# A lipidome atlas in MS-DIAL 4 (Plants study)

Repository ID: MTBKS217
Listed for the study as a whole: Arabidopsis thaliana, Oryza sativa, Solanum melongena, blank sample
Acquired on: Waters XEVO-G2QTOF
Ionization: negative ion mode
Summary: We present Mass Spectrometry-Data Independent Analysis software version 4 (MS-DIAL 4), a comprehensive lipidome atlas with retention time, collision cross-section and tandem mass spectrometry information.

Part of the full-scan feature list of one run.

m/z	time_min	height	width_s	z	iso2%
182.8347	10.32	2.4e2	2	-	-
187.9441	10.33	3.1e2	5	-	-
101.9342	10.33	4.6e2	1	-	-
106.0431	10.33	3.5e2	1	-	-
226.8990	10.33	2.7e2	2	-	-
144.8830	10.33	5.4e2	3	-	-
322.7176	10.35	3.0e2	3	-	-
134.0354	10.35	5.2e2	4	-	-
243.9507	10.35	3.5e2	3	-	-
195.8119	10.35	3.3e2	6	-	-
671.4663	10.36	7.1e2	10	-	-
695.4636	10.36	6.0e2	2	1	-
113.0006	10.36	2.5e2	1	-	-
197.8081	10.37	3.2e2	4	-	-
130.0445	10.37	2.5e2	2	-	-
190.8884	10.37	3.1e2	2	-	-
127.0531	10.37	2.8e2	3	-	-
144.9268	10.37	2.5e2	2	-	-
937.5376	10.38	3.6e2	3	-	-
697.4827	10.38	3.0e2	2	-	-
136.0533	10.38	2.8e2	2	-	-
142.8832	10.39	4.7e2	3	-	-
245.9473	10.39	4.4e2	2	-	-
146.9676	10.39	3.6e2	3	-	-
791.4084	10.39	3.6e2	2	-	-
691.4229	10.39	2.6e2	2	-	-
257.8186	10.40	3.2e2	1	-	-
237.8740	10.41	4.5e2	2	-	-
322.7128	10.41	3.8e2	2	-	-
112.9993	10.42	2.6e2	1	-	-
231.9298	10.43	5.8e2	4	-	-
671.4670	10.43	5.3e2	5	-	-
159.9773	10.43	4.5e2	2	-	-
123.0568	10.43	4.3e2	6	-	-
187.9448	10.43	3.9e2	2	-	-
221.8414	10.43	2.5e2	5	-	-
669.4525	10.44	4.5e2	6	-	-
110.0366	10.45	2.8e2	4	-	-
257.8166	10.45	2.5e2	3	-	-
146.9657	10.45	3.1e2	4	-	-
121.0418	10.45	2.7e2	2	-	-
201.9551	10.45	2.6e2	4	-	-
142.8787	10.46	3.5e2	2	-	-
134.0384	10.46	3.0e2	10	-	-
159.9764	10.47	4.3e2	1	-	-
101.9342	10.47	4.0e2	3	-	-
187.9411	10.47	3.4e2	5	-	-
195.8087	10.47	3.0e2	3	-	-
670.4567	10.47	2.9e2	2	-	-
696.4563	10.47	2.6e2	2	-	-
148.0497	10.47	2.5e2	4	-	-
197.8099	10.47	3.8e2	4	-	-
322.7169	10.47	2.7e2	2	-	-
148.0525	10.47	2.4e2	4	-	-
112.9859	10.48	2.9e2	3	-	-
137.0100	10.49	2.4e2	4	-	-
255.8187	10.49	2.4e2	2	-	-
182.8375	10.49	2.5e2	1	-	-
130.9867	10.49	2.4e2	1	-	-
694.4522	10.49	2.4e2	5	-	-
124.0517	10.50	6.0e2	6	-	-
199.8060	10.52	3.7e2	2	-	-
159.9733	10.52	6.4e2	1	-	-
693.4573	10.52	3.6e2	2	-	-
221.8441	10.52	3.0e2	2	-	-
255.8217	10.53	2.4e2	3	-	-
130.0401	10.53	3.0e2	2	-	-
670.4644	10.53	2.8e2	2	-	-
322.7139	10.53	3.1e2	2	-	-
150.0669	10.54	2.9e2	2	-	-
127.0516	10.55	4.5e2	2	-	-
219.8421	10.55	2.7e2	1	-	-
204.9385	10.55	2.7e2	4	-	-
693.4541	10.56	5.7e2	5	1	-
146.9632	10.56	3.7e2	2	-	-
672.4631	10.56	2.4e2	3	-	-
162.8919	10.56	2.6e2	2	-	-
197.8075	10.57	3.2e2	4	-	-
697.4785	10.57	2.9e2	6	-	-
123.0578	10.57	3.0e2	6	-	-
161.8933	10.58	2.4e2	1	-	-
377.2659	10.58	3.1e2	1	-	-
102.9349	10.58	2.7e2	5	-	-
243.9552	10.59	2.9e2	4	-	-
221.8438	10.59	2.8e2	2	-	-
159.9790	10.59	5.7e2	4	-	-
146.9668	10.59	3.5e2	4	-	-
243.9490	10.60	4.4e2	3	-	-
672.4622	10.60	3.0e2	8	1	-
134.0343	10.60	2.8e2	4	-	-
694.4424	10.60	4.0e2	2	-	-
112.9849	10.61	3.7e2	2	-	-
670.4528	10.61	2.9e2	4	-	-
125.0337	10.61	2.5e2	2	-	-
162.8989	10.61	2.4e2	1	-	-
257.8212	10.62	3.4e2	3	-	-
110.0361	10.62	3.0e2	5	-	-
257.8167	10.62	3.2e2	2	-	-
670.4444	10.62	2.7e2	3	-	-
130.0376	10.62	2.6e2	1	-	-
671.4708	10.63	6.2e2	7	-	-
200.8606	10.64	3.2e2	3	-	-
937.5266	10.64	4.1e2	4	-	-
150.0689	10.64	3.2e2	4	-	-
107.0231	10.64	2.5e2	3	-	-
142.8807	10.65	4.5e2	3	-	-
695.4600	10.65	6.6e2	3	-	-
201.9541	10.65	2.7e2	2	-	-
219.8504	10.65	2.7e2	2	-	-
691.4350	10.66	3.1e2	2	-	-
123.0575	10.66	5.0e2	2	-	-
216.9342	10.66	3.2e2	2	-	-
671.4714	10.67	5.5e2	1	-	-
161.8871	10.67	2.8e2	2	-	-
187.9404	10.67	4.3e2	9	-	-
697.4766	10.67	3.4e2	3	-	-
673.4789	10.67	2.6e2	1	1	-
159.8935	10.67	2.5e2	2	-	-
124.0530	10.67	5.0e2	4	-	-
257.8156	10.67	3.5e2	2	-	-
139.0061	10.68	3.9e2	1	-	-
245.9497	10.68	2.9e2	2	-	-
357.8814	10.68	2.8e2	2	-	-
669.4464	10.68	6.1e2	5	-	-
142.8835	10.68	4.4e2	2	-	-
159.9764	10.69	4.0e2	5	-	-
146.9662	10.69	3.8e2	4	-	-
136.0516	10.69	3.4e2	4	-	-
122.0352	10.69	2.7e2	2	-	-
377.2785	10.69	2.8e2	3	-	-
197.8083	10.70	3.4e2	2	-	-
120.0527	10.70	3.2e2	3	-	-
134.0337	10.70	2.7e2	4	-	-
112.9836	10.70	2.6e2	2	-	-
101.9323	10.70	3.5e2	2	-	-
138.0649	10.70	2.7e2	2	-	-
156.8938	10.71	2.5e2	1	-	-
123.0521	10.72	4.1e2	1	-	-
159.9765	10.72	5.1e2	7	-	-
231.9308	10.72	4.1e2	4	-	-
693.4483	10.73	5.7e2	3	-	-
320.7202	10.73	3.1e2	3	-	-
243.9522	10.73	2.9e2	3	-	-
245.9443	10.74	3.6e2	3	-	-
124.0464	10.74	2.8e2	2	-	-
144.8822	10.75	5.4e2	6	-	-
197.8117	10.75	3.8e2	2	-	-
142.8845	10.75	3.5e2	1	-	-
148.0546	10.75	3.5e2	1	-	-
110.0410	10.75	2.6e2	3	-	-
672.4812	10.76	2.6e2	2	-	-
119.9486	10.76	2.4e2	3	-	-
159.9795	10.77	4.2e2	2	-	-
245.9497	10.77	3.7e2	3	-	-
160.9792	10.77	2.8e2	2	-	-
136.0511	10.77	4.1e2	2	-	-
112.9987	10.77	3.1e2	2	-	-
219.8450	10.77	3.0e2	7	-	-
243.9523	10.77	2.4e2	2	-	-
231.9319	10.78	5.3e2	3	-	-
137.0319	10.78	4.5e2	3	-	-
127.0538	10.78	2.6e2	6	-	-
187.9423	10.79	4.3e2	5	-	-
195.8100	10.79	2.6e2	5	-	-
112.9842	10.80	2.9e2	2	-	-
146.9636	10.81	5.1e2	2	-	-
142.8817	10.81	4.2e2	3	-	-
697.4782	10.81	3.3e2	2	-	-
255.8256	10.82	3.4e2	2	-	-
106.0393	10.82	2.5e2	2	-	-
112.9997	10.82	2.4e2	5	-	-
938.5423	10.83	2.7e2	2	-	-
257.8175	10.84	4.1e2	4	-	-
697.4939	10.84	2.8e2	1	-	-
187.9422	10.84	3.6e2	1	-	-
237.8747	10.84	2.5e2	1	-	-
156.9797	10.85	3.1e2	2	-	-
672.4699	10.85	3.0e2	4	-	-
110.0364	10.85	3.7e2	3	-	-
142.8826	10.85	2.9e2	3	-	-
127.0511	10.85	2.6e2	4	-	-
671.4691	10.86	5.6e2	7	-	-
146.9668	10.87	6.0e2	3	-	-
106.0415	10.87	5.0e2	18	-	-
144.8863	10.88	2.5e2	2	-	-
160.9795	10.88	2.4e2	2	-	-
124.0511	10.88	4.8e2	4	-	-
245.9485	10.89	3.8e2	2	-	-
115.0146	10.89	2.6e2	2	-	-
101.9323	10.89	3.6e2	2	-	-
377.2714	10.89	3.4e2	2	-	-
320.7159	10.89	3.3e2	3	-	-
139.0079	10.89	3.0e2	1	-	-
693.4517	10.90	3.8e2	3	-	-
197.8073	10.90	2.7e2	3	-	-
130.9936	10.90	2.8e2	2	-	-
696.4679	10.90	3.1e2	3	-	-
130.0419	10.90	2.8e2	3	-	-
127.0525	10.91	2.6e2	2	-	-
142.8790	10.91	3.3e2	2	-	-
